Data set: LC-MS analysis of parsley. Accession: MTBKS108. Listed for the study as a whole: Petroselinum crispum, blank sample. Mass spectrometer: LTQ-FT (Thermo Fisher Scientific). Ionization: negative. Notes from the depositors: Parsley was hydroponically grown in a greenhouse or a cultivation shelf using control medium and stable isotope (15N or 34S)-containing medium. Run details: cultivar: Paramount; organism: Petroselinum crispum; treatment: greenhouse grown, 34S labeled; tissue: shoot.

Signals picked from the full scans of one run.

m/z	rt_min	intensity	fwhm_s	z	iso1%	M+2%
602.883	9.63	5.5e4	47	-	-	-
604.881	9.63	2.7e4	44	1	36	23
745.860	9.67	2.2e4	44	-	-	-
614.901	9.67	2.1e4	37	-	-	-
990.798	9.71	1.9e4	26	1	62	-
274.957	9.75	9.9e4	42	-	-	-
630.878	9.75	7.1e4	44	1	55	50
744.859	9.75	2.7e4	42	-	-	-
603.884	9.75	2.3e4	47	-	-	-
732.841	9.75	1.7e4	44	-	-	-
404.915	9.79	8.4e4	28	-	-	-
273.960	9.79	8.1e4	44	-	-	-
761.837	9.79	4.6e4	44	-	-	-
762.833	9.79	4.1e4	44	-	-	-
1006.774	9.79	2.5e4	30	-	-	-
875.818	9.82	2.4e4	40	-	-	-
746.856	9.82	2.1e4	42	1	65	27
403.918	9.85	7.8e4	47	1	17	-
876.816	9.85	2.9e4	40	-	-	-
273.963	9.85	1.9e4	47	-	-	-
504.881	9.85	1.8e4	47	1	31	-
1004.776	9.85	1.8e4	40	-	-	-
646.855	9.88	9.9e4	42	-	-	-
778.811	9.88	4.1e4	30	-	-	-
874.817	9.88	2.5e4	40	-	-	-
1005.776	9.88	2.3e4	35	2	61	-
763.834	9.88	2.2e4	37	-	-	-
618.861	9.92	9.4e4	44	1	34	33
760.836	9.95	6.6e4	44	-	-	-
634.839	9.95	3.8e4	37	1	28	29
890.795	9.95	3.2e4	37	-	-	-
1020.753	9.95	2.5e4	28	1	77	84
748.819	9.95	1.8e4	37	-	-	-
776.813	9.99	9.3e4	35	1	48	-
792.791	9.99	6.2e4	25	1	33	29
647.857	9.99	4.1e4	44	-	-	-
648.853	9.99	3.9e4	44	1	27	19
891.795	9.99	3.2e4	35	-	-	-
581.592	9.99	1.9e4	35	-	-	-
835.803	9.99	1.8e4	20	-	-	-
526.208	9.99	1.7e4	35	-	-	-
678.811	10.02	6.5e4	25	1	20	12
906.772	10.02	3.2e4	30	1	70	55
892.793	10.02	3.2e4	33	1	39	-
526.198	10.02	2.0e4	11	-	-	-
581.582	10.02	2.0e4	23	-	-	-
419.895	10.02	1.9e4	42	1	45	-
304.914	10.05	1.0e5	37	-	-	-
564.831	10.05	3.6e4	25	-	-	-
289.938	10.05	3.1e4	44	-	-	-
808.769	10.05	2.4e4	21	1	24	-
434.873	10.09	5.9e4	30	-	-	-
700.715	10.76	6.5e4	17	1	11	55
532.793	10.76	5.8e4	20	-	-	-
364.870	10.76	2.6e4	20	-	-	-
667.721	10.76	2.5e4	12	1	29	-
534.791	10.76	2.0e4	23	-	-	-
616.754	10.80	7.4e4	17	-	-	-
784.677	10.80	6.9e4	17	1	13	54
759.669	10.80	6.5e4	15	1	70	23
1136.497	10.80	5.6e4	12	1	46	-
952.600	10.80	5.1e4	15	1	29	85
927.593	10.80	4.7e4	10	1	86	28
888.608	10.80	4.4e4	15	1	12	15
675.708	10.80	4.2e4	15	1	51	18
674.709	10.80	4.2e4	12	-	-	-
1222.458	10.80	4.1e4	12	1	33	35
448.832	10.80	4.1e4	20	-	-	-
804.646	10.80	4.0e4	15	-	-	-
1036.561	10.80	3.4e4	12	-	-	-
926.593	10.80	3.2e4	10	-	-	-
720.685	10.80	3.1e4	17	-	-	-
751.682	10.80	3.1e4	12	1	63	-
1056.533	10.80	3.1e4	12	-	-	-
877.625	10.80	2.9e4	12	1	55	25
618.752	10.80	2.9e4	17	-	-	-
1038.560	10.80	2.8e4	12	-	-	-
1220.459	10.80	2.8e4	12	1	74	-
636.724	10.80	2.7e4	15	-	-	-
919.605	10.80	2.5e4	12	1	80	35
709.701	10.80	2.4e4	12	1	47	18
552.764	10.80	2.3e4	17	-	-	-
1120.523	10.80	2.3e4	12	1	38	89
750.683	10.80	2.3e4	12	-	-	-
1095.515	10.80	2.1e4	10	-	-	-
1045.548	10.80	2.0e4	12	1	67	40
666.721	10.80	2.0e4	12	-	-	-
1087.529	10.80	1.9e4	10	1	94	56
834.644	10.80	1.8e4	15	-	-	-
1010.555	10.80	1.7e4	10	-	-	-
1052.536	10.84	1.0e5	15	1	31	101
868.639	10.84	6.9e4	17	1	22	56
1138.496	10.84	6.3e4	15	1	21	33
843.631	10.84	5.5e4	12	1	60	23
758.670	10.84	5.4e4	15	-	-	-
972.570	10.84	4.8e4	15	-	-	-
842.632	10.84	4.2e4	12	-	-	-
793.663	10.84	3.5e4	12	1	53	29
212.921	10.84	3.4e4	17	-	-	-
1011.554	10.84	3.2e4	10	1	92	53
298.881	10.84	3.2e4	17	-	-	-
792.664	10.84	3.1e4	12	-	-	-
1306.420	10.84	3.1e4	10	1	48	39
961.586	10.84	3.0e4	12	1	58	33
835.644	10.84	2.7e4	12	-	-	-
708.703	10.84	2.5e4	12	-	-	-
836.643	10.84	2.4e4	12	-	-	-
1096.516	10.84	2.3e4	10	-	-	-
803.651	10.84	2.3e4	12	-	-	-
960.586	10.84	2.2e4	10	-	-	-
1003.567	10.84	1.9e4	12	1	98	46
876.625	10.84	1.8e4	12	-	-	-
526.212	10.88	1.7e4	17	-	-	-
806.607	10.92	3.1e4	7	-	-	-
641.679	10.92	1.9e4	7	-	-	-
732.594	10.96	6.6e4	16	1	17	-
646.637	10.96	5.5e4	16	-	-	-
730.597	10.96	4.8e4	16	1	23	-
814.559	10.96	4.0e4	16	1	28	-
818.552	10.96	2.9e4	16	-	-	-
578.677	11.00	4.3e4	12	-	-	-
824.508	11.00	4.2e4	12	-	-	-
908.470	11.00	4.0e4	12	-	-	-
740.546	11.00	3.5e4	12	-	-	-
266.879	11.00	3.3e4	16	-	-	-
494.716	11.00	3.3e4	9	-	-	-
822.511	11.00	3.1e4	12	-	-	-
738.550	11.00	3.1e4	12	-	-	-
526.715	11.00	3.0e4	14	-	-	-
402.802	11.00	3.0e4	9	-	-	-
320.837	11.00	2.9e4	9	-	-	-
616.633	11.00	2.8e4	12	-	-	-
580.674	11.00	2.7e4	9	-	-	-
496.711	11.00	2.7e4	9	-	-	-
830.464	11.00	2.6e4	9	-	-	-
318.841	11.00	2.6e4	9	-	-	-
618.629	11.00	2.5e4	9	-	-	-
442.753	11.00	2.5e4	12	-	-	-
992.432	11.00	2.4e4	12	-	-	-
670.591	11.00	2.4e4	9	-	-	-
990.436	11.00	2.0e4	12	-	-	-
356.797	11.00	2.0e4	12	-	-	-
832.459	11.00	2.0e4	9	-	-	-
576.681	11.00	2.0e4	9	-	-	-
630.639	11.00	2.0e4	9	-	-	-
1000.384	11.00	1.9e4	9	-	-	-
480.710	11.00	1.8e4	12	-	-	-
916.422	11.00	1.8e4	12	-	-	-
492.720	11.00	1.8e4	9	-	-	-
648.633	11.04	7.1e4	16	-	-	-
564.671	11.04	5.1e4	16	-	-	-
562.675	11.04	4.5e4	16	-	-	-
440.758	11.04	3.6e4	12	-	-	-
524.720	11.04	3.2e4	12	-	-	-
700.594	11.04	3.2e4	12	-	-	-
404.798	11.04	3.1e4	12	-	-	-
526.200	11.04	3.0e4	14	-	-	-
702.590	11.04	3.0e4	9	-	-	-
906.473	11.04	3.0e4	12	-	-	-
386.800	11.04	2.7e4	18	-	-	-
650.630	11.04	2.4e4	14	-	-	-
690.633	11.04	2.3e4	55	-	-	-
998.387	11.04	2.1e4	9	-	-	-
388.796	11.08	6.8e4	18	-	-	-
900.517	11.08	6.3e4	16	-	-	-
816.555	11.08	6.0e4	16	-	-	-
304.835	11.08	4.9e4	18	-	-	-
984.479	11.08	4.7e4	9	-	-	-
898.521	11.08	3.3e4	16	-	-	-
1068.441	11.08	3.2e4	9	-	-	-
470.762	11.08	3.0e4	20	-	-	-
350.840	11.08	2.6e4	18	-	-	-
1076.393	11.08	2.5e4	12	-	-	-
302.839	11.08	2.4e4	16	-	-	-
566.669	11.08	2.3e4	12	-	-	-
982.482	11.08	2.2e4	9	-	-	-
766.623	11.08	2.0e4	18	-	-	-
685.639	11.08	1.9e4	12	-	-	-
1074.397	11.08	1.9e4	12	-	-	-
390.794	11.08	1.8e4	18	-	-	-
808.603	11.12	1.1e5	11	1	19	57
556.719	11.12	9.4e4	13	-	-	-
472.757	11.12	7.8e4	18	-	-	-
892.564	11.12	7.7e4	11	1	26	66
976.526	11.12	7.2e4	11	1	24	61
642.678	11.12	5.2e4	11	-	-	-
638.684	11.12	4.8e4	11	-	-	-
558.717	11.12	4.6e4	11	-	-	-
554.723	11.12	4.3e4	13	-	-	-
722.645	11.12	3.8e4	11	-	-	-
806.607	11.12	3.2e4	13	-	-	-
767.622	11.12	2.6e4	16	-	-	-
474.756	11.12	2.4e4	18	-	-	-
480.436	11.12	2.2e4	39	-	-	-
876.591	11.12	2.2e4	11	-	-	-
792.629	11.12	2.1e4	13	-	-	-
624.706	11.12	2.1e4	11	-	-	-
682.661	11.12	2.1e4	7	-	-	-
540.745	11.12	1.7e4	13	-	-	-
728.636	11.12	1.7e4	18	-	-	-
